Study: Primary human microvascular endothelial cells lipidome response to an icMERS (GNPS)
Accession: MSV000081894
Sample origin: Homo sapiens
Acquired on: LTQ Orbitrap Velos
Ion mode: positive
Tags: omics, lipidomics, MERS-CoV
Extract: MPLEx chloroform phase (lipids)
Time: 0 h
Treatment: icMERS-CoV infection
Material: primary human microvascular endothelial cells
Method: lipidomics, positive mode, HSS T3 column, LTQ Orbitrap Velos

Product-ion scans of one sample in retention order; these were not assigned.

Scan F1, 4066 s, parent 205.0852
"Mass","Rel. Int. (%)"
"205.087","100.0"
"178.912","48.9"
"163.110","70.0"
"144.948","51.6"
"135.115","59.8"
"123.057","51.9"
"121.102","52.6"

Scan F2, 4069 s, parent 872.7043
"Mass","Rel. Int. (%)"
"855.830","2.2"
"854.950","24.6"
"853.941","9.4"
"840.919","2.7"
"836.946","3.2"
"814.859","2.9"
"812.965","3.4"
"811.899","2.4"
"687.695","69.3"
"616.560","25.6"
"615.591","12.8"
"590.645","12.8"
"589.556","5.0"
"578.603","4.7"
"577.596","2.3"
"184.047","100.0"

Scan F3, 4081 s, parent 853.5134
"Mass","Rel. Int. (%)"
"795.791","14.3"
"185.076","10.7"
"184.073","100.0"
"146.981","5.8"
"137.096","2.3"
"124.999","8.0"
"123.116","3.2"
"111.116","2.3"
"109.101","2.7"
"97.100","2.6"
"95.085","3.0"

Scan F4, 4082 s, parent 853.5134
"Mass","Rel. Int. (%)"
"836.323","100.0"
"834.965","8.6"
"795.812","7.0"
"794.624","17.9"
"793.720","7.0"
"479.467","62.4"
"184.140","2.9"

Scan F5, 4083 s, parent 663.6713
"Mass","Rel. Int. (%)"
"646.751","8.0"
"645.687","45.7"
"627.757","2.5"
"608.232","2.8"
"607.430","100.0"
"551.350","12.7"

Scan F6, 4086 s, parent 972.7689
"Mass","Rel. Int. (%)"
"954.939","6.2"
"938.842","11.0"
"830.620","14.1"
"814.724","20.2"
"796.704","17.8"
"770.658","9.6"
"671.488","6.2"
"637.533","13.2"
"609.521","22.6"
"511.472","5.7"
"495.532","8.0"
"483.464","28.1"
"467.427","100.0"
"465.343","12.7"
"439.401","51.5"
"438.366","8.8"
"437.375","16.7"
"399.259","11.8"
"383.256","20.8"
"381.286","5.8"
"355.291","12.9"
"353.257","14.0"

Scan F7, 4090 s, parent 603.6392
"Mass","Rel. Int. (%)"
"586.763","6.9"
"585.696","100.0"
"584.780","7.6"
"567.678","9.4"
"561.629","9.7"
"547.708","7.6"
"545.618","23.8"
"543.661","4.9"
"529.557","11.5"
"519.583","10.4"
"477.529","9.3"
"435.470","7.7"
"393.468","9.1"
"351.376","5.2"
"321.328","14.6"
"309.378","4.8"
"267.250","4.4"
"265.276","45.5"
"179.225","3.9"
"151.145","6.4"
"149.128","5.1"
"137.148","5.1"

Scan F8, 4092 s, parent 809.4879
"Mass","Rel. Int. (%)"
"792.492","17.5"
"791.803","8.4"
"435.429","100.0"
"417.416","49.5"
"339.993","13.9"
"333.401","2.3"

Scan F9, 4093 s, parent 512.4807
"Mass","Rel. Int. (%)"
"495.578","100.0"
"494.569","99.0"
"493.762","27.2"
"422.670","48.1"
"366.433","42.1"

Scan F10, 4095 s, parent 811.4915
"Mass","Rel. Int. (%)"
"809.919","2.5"
"794.540","46.8"
"793.672","58.6"
"792.898","19.1"
"792.094","8.7"
"755.768","2.0"
"754.836","6.2"
"753.907","2.5"
"751.826","3.3"
"437.514","100.0"
"434.914","11.9"
"419.490","49.8"
"417.484","73.3"
"348.382","2.3"
"342.013","15.7"
"341.042","13.2"
"340.025","28.3"
"319.395","2.8"
"306.321","2.4"
"305.367","2.1"
"263.273","2.2"
"184.094","10.2"

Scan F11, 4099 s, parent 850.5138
"Mass","Rel. Int. (%)"
"833.909","35.0"
"832.992","100.0"
"831.912","25.8"
"818.942","16.3"
"815.980","29.7"
"815.270","23.2"
"794.829","28.0"
"792.964","16.6"
"791.875","24.7"
"790.971","16.2"
"709.791","22.1"
"665.783","13.3"
"661.803","14.1"
"633.668","16.7"
"577.592","35.9"
"576.659","34.7"
"551.627","17.1"
"549.510","35.2"
"495.571","17.0"
"493.501","15.7"
"467.475","15.0"
"184.038","75.4"

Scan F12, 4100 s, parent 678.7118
"Mass","Rel. Int. (%)"
"678.711","100.0"
"662.715","2.1"
"661.704","9.0"
"660.701","15.5"
"370.368","1.2"
"368.388","1.4"
"367.376","7.2"
"366.373","29.3"
"357.392","0.9"
"356.388","4.4"
"353.396","6.8"
"352.393","29.8"
"338.378","1.2"
